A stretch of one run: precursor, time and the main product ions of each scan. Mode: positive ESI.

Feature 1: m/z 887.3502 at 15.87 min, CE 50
ProductMz rel_int
432.1639 743
442.8600 762
444.2009 909
455.6404 980
459.3558 869
470.5674 869
509.6891 811
511.0348 847
512.3763 806
519.1216 874
597.2380 874
634.5200 993
646.2050 901
674.2413 999
731.9731 831
742.5457 813
798.2191 919
816.1005 832
879.6801 905

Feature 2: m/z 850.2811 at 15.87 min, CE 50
ProductMz rel_int
455.6104 539
808.4221 910
844.6202 999

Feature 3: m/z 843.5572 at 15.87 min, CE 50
ProductMz rel_int
540.9728 392
553.3049 455
573.2855 383
620.8503 512
636.3369 456
637.3458 502
654.3563 738
718.3792 467
767.4492 999
768.4464 515
820.5004 479
841.3293 504

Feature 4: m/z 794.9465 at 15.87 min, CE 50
ProductMz rel_int
84.0803 952
110.0718 999
111.9468 647
170.0215 567

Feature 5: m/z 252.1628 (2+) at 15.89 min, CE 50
ProductMz rel_int
54.6792 69
58.0651 93
64.2943 83
72.7224 71
82.0653 99
84.0807 999
100.0758 306
104.6837 71
115.1452 68
117.1026 317
129.1028 80
169.0960 78
187.2085 74
228.1702 81
305.4781 66
375.2227 150

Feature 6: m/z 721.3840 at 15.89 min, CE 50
ProductMz rel_int
721.7545 999
745.3778 878
1051.0265 891

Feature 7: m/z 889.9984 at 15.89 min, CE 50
ProductMz rel_int
400.1631 251
417.2111 203
428.2547 225
441.1932 272
467.1894 204
553.3091 371
577.3371 233
635.3347 203
637.3287 286
654.3538 999
655.3539 227
737.4044 247
749.4419 441
767.4377 897
768.4440 398
772.4216 291
820.4958 315
827.1706 312
862.8153 281
864.4646 291
866.5198 475
867.5122 271

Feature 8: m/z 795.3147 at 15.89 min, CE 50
ProductMz rel_int
84.0808 801
88.9560 449
110.0716 999
120.0812 725
411.0820 513
435.2489 520
593.9127 557

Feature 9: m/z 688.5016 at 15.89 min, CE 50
ProductMz rel_int
632.6342 773
650.5441 999

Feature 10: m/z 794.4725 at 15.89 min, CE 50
ProductMz rel_int
84.0806 543
86.0964 385
110.0714 999
129.1024 390
446.1104 332

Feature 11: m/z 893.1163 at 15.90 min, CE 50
ProductMz rel_int
553.3092 611
593.3090 483
654.3628 999
767.4379 936
805.9311 473
853.9824 462

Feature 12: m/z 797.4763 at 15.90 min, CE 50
ProductMz rel_int
466.2769 170
467.1894 295
524.2461 180
538.2252 201
553.3095 451
595.3403 159
612.3828 170
637.3333 360
654.3572 999
655.3622 341
656.3647 311
667.3615 167
691.3920 159
693.3856 213
726.3887 187
749.4472 303
750.4250 207
767.4429 737
768.4471 259
772.4209 281
772.9285 277
795.4168 238

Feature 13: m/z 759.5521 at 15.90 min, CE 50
ProductMz rel_int
553.3008 746
571.2925 613
581.8945 642
637.3346 999
654.3586 926
757.4065 833

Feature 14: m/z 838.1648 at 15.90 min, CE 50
ProductMz rel_int
110.0708 999
120.0806 758
129.1024 486
395.8267 439

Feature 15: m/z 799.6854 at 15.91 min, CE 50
ProductMz rel_int
553.3043 758
654.3618 999

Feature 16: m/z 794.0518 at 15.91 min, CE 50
ProductMz rel_int
83.0800 612
84.0806 989
86.0961 791
110.0717 999
318.0822 585

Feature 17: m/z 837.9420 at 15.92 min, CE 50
ProductMz rel_int
420.3235 633
835.8802 999

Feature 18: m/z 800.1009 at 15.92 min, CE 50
ProductMz rel_int
587.6484 999

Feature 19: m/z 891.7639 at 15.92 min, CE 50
ProductMz rel_int
407.2106 506
434.2501 529
654.3599 772
767.4421 999
768.4517 854

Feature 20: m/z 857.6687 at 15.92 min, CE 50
ProductMz rel_int
618.4015 838
789.9704 999

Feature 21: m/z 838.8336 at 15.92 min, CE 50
ProductMz rel_int
110.0715 999
120.0807 407
129.1023 410

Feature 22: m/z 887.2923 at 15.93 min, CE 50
ProductMz rel_int
476.9845 999

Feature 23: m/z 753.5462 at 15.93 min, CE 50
ProductMz rel_int
82.8125 888
96.0670 966
151.7260 875
207.2359 999
230.5136 921
265.8511 959

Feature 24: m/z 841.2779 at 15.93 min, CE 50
ProductMz rel_int
445.2062 189
466.2755 253
467.1893 293
479.2769 190
524.2490 191
538.2275 256
546.2614 191
553.3052 430
554.2996 256
636.8439 205
637.3289 307
654.3567 939
655.3624 329
656.3697 311
693.3832 267
726.3872 194
749.4421 206
767.4393 999
768.4417 444
772.4257 364
772.9227 201
820.4848 257

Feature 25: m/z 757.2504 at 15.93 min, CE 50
ProductMz rel_int
417.2231 369
467.1893 658
538.2328 421
553.3093 772
595.3312 418
654.3610 999
664.3438 418
667.3939 463

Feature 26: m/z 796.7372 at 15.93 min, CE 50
ProductMz rel_int
412.2185 333
467.1890 456
497.2136 363
513.2521 263
524.2466 358
527.7922 330
538.2256 480
553.3116 587
574.5746 348
582.1659 228
601.3242 260
636.8466 462
637.3503 340
654.3622 999
676.3889 338
720.3970 333
749.4410 418
765.4271 293
767.4402 871
772.4344 435
794.9064 351

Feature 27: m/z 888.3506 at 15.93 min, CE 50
ProductMz rel_int
833.3316 999

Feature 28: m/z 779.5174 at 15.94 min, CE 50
ProductMz rel_int
1381.2063 819
4888.7173 985
5533.2866 999

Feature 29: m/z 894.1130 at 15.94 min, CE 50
ProductMz rel_int
441.1902 586
567.9943 559
654.3564 760
696.3629 582
767.4390 999

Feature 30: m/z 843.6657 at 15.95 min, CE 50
ProductMz rel_int
463.2341 361
492.2111 445
545.7077 485
554.2958 386
652.9825 431
749.4415 453
767.4459 999
835.4413 439
841.0635 589

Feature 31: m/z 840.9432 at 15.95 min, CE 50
ProductMz rel_int
400.1625 216
405.2264 207
441.1931 274
445.2085 236
466.2801 241
467.1901 403
484.2875 212
524.2452 268
527.8022 230
528.2461 220
546.2598 214
553.3130 537
554.2886 225
637.3320 353
654.3562 999
655.3621 320
693.3862 255
749.4453 278
767.4412 848
768.4401 313
772.4266 341
820.4821 376

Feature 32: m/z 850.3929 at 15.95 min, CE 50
ProductMz rel_int
449.2490 713
759.0345 774
767.4526 999

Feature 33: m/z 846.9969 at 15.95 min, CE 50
ProductMz rel_int
879.4432 777
1075.0522 999
1230.6277 914
2401.3350 906

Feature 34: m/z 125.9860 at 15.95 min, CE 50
ProductMz rel_int
58.3957 361
70.3877 391
73.2182 410
80.6223 348
97.2053 356
108.0450 999

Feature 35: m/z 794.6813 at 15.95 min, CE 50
ProductMz rel_int
84.0808 719
110.0714 999
164.4415 463
183.4005 537
228.4278 682
238.5892 523
318.2314 499

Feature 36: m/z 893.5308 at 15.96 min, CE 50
ProductMz rel_int
477.2467 457
497.2233 412
500.2492 369
554.3054 424
581.2792 401
697.2015 378
767.4391 999
768.4542 985

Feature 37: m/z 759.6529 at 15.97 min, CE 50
ProductMz rel_int
452.8361 546
654.3607 999
678.9452 472
700.1349 547
757.5062 727

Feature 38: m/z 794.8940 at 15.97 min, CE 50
ProductMz rel_int
84.0807 999
110.0710 681
130.1467 355
209.2547 364
268.9616 478
790.7350 415

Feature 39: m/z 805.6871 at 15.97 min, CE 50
ProductMz rel_int
447.8233 999
596.6276 882

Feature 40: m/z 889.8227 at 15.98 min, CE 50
ProductMz rel_int
407.9159 409
553.2997 488
654.3573 785
767.4473 999
775.1046 449
820.4901 587

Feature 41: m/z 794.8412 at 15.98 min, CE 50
ProductMz rel_int
84.0808 716
110.0712 999
477.4854 517
510.4491 445

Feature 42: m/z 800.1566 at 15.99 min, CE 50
ProductMz rel_int
522.2617 999

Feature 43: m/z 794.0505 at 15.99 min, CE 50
ProductMz rel_int
84.0807 947
94.1178 410
110.0714 999
120.0807 508
129.1023 546
130.0963 370
168.9203 427
286.2942 412

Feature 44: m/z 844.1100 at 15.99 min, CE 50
ProductMz rel_int
553.3077 583
592.3163 537
599.3641 456
654.3607 999
655.3641 656
749.4509 566
767.4377 956
768.4444 621
773.4224 671
820.4952 487
823.1651 654

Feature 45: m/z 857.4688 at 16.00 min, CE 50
ProductMz rel_int
661.4077 999
689.4694 706
725.5745 684
805.0878 746
857.4697 787

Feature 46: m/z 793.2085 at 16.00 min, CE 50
ProductMz rel_int
197.1779 693
228.4171 999
436.6494 710

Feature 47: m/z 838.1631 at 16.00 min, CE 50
ProductMz rel_int
110.0712 999
129.1020 321
260.9174 259
426.8146 353
742.1055 356

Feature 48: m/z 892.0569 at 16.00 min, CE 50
ProductMz rel_int
496.5375 480
654.3577 733
664.3353 586
767.4517 999
813.4151 592

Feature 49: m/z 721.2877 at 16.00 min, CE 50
ProductMz rel_int
415.1064 668
425.6848 999
461.9256 720
491.4833 729
502.2557 708
521.7036 738
536.6651 657
584.5986 667
637.3511 908
660.0247 682
672.4144 649
714.9453 675

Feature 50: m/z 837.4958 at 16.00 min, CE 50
ProductMz rel_int
107.9082 229
110.0711 999
129.1031 288
136.8936 163
249.9780 198
308.2123 207
480.5206 178

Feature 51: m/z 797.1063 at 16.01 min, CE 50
ProductMz rel_int
412.2217 177
467.1911 354
484.2828 190
524.2476 251
538.2274 317
553.3101 382
621.3477 202
636.8464 180
637.3335 373
654.3580 829
655.3612 244
671.3736 205
693.8927 202
749.4407 281
750.4375 194
763.4143 184
767.4369 999
768.4442 379
769.4432 205
772.4212 282
773.4297 235
792.4158 186

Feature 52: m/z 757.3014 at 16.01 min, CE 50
ProductMz rel_int
538.2288 451
595.3329 290
637.3264 414
648.3566 334
654.3616 999
671.3640 286
693.3912 523
749.4511 441
752.1133 402

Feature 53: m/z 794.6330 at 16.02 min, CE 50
ProductMz rel_int
86.0964 343
110.0716 999
120.0806 588
129.1028 328
148.9602 364
715.9166 357
726.4879 358

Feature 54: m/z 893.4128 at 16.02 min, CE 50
ProductMz rel_int
565.8206 541
654.3553 999
686.3702 455
767.4407 933
782.4050 517

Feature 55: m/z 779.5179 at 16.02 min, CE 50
ProductMz rel_int
682.6317 999

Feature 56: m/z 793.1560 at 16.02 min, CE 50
ProductMz rel_int
84.0811 977
94.0040 860
110.0713 928
113.8966 799
175.8695 827
185.0480 939
190.1363 843
223.8742 939
224.2858 798
254.0213 804
301.7065 831
304.7073 983
311.3438 966
321.7209 878
367.1019 807
387.8735 999
422.8487 874
461.8641 867
472.5339 853
505.0464 971
556.8936 905
596.5759 808

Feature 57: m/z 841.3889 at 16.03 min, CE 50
ProductMz rel_int
400.1624 182
466.2746 243
467.1898 308
497.2138 205
524.2475 205
538.2299 347
546.2599 194
553.3121 437
620.8539 182
637.3319 340
654.3566 999
655.3564 411
656.3704 257
749.4462 310
750.4333 206
767.4387 847
768.4424 385
772.4276 302
772.9306 223
813.4277 267
820.4810 257
831.4609 218

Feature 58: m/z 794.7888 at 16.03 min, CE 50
ProductMz rel_int
84.0807 440
86.0962 434
110.0714 999
282.3260 297

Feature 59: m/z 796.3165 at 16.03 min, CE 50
ProductMz rel_int
488.0020 634
654.3550 999
767.4391 934
793.6950 737

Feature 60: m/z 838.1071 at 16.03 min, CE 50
ProductMz rel_int
110.0713 999
120.0809 381
129.1022 619
149.0058 335
284.1775 403
432.8945 410
438.7180 379

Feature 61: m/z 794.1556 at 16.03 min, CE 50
ProductMz rel_int
84.0813 607
86.0962 599
105.0231 480
110.0713 999
173.9877 505
257.9875 462
283.9207 470
398.2047 520
791.8228 573

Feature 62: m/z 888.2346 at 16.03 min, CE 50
ProductMz rel_int
110.0711 999
120.0810 523
129.1026 397
281.9564 183

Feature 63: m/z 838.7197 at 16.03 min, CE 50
ProductMz rel_int
95.4796 162
110.0709 999
120.0811 389
129.1017 487
381.5012 165

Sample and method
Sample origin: Homo sapiens (uninfected)
Acquired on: Thermo Orbitrap Exploris 240
Sample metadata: treatment: vehicle (DMSO); time: 8 h; material: red blood cells; health: uninfected; chromatography: HILIC; Atlantis Premier BEH Z-HILIC (100 x 2.1mm, 1.7um)
Data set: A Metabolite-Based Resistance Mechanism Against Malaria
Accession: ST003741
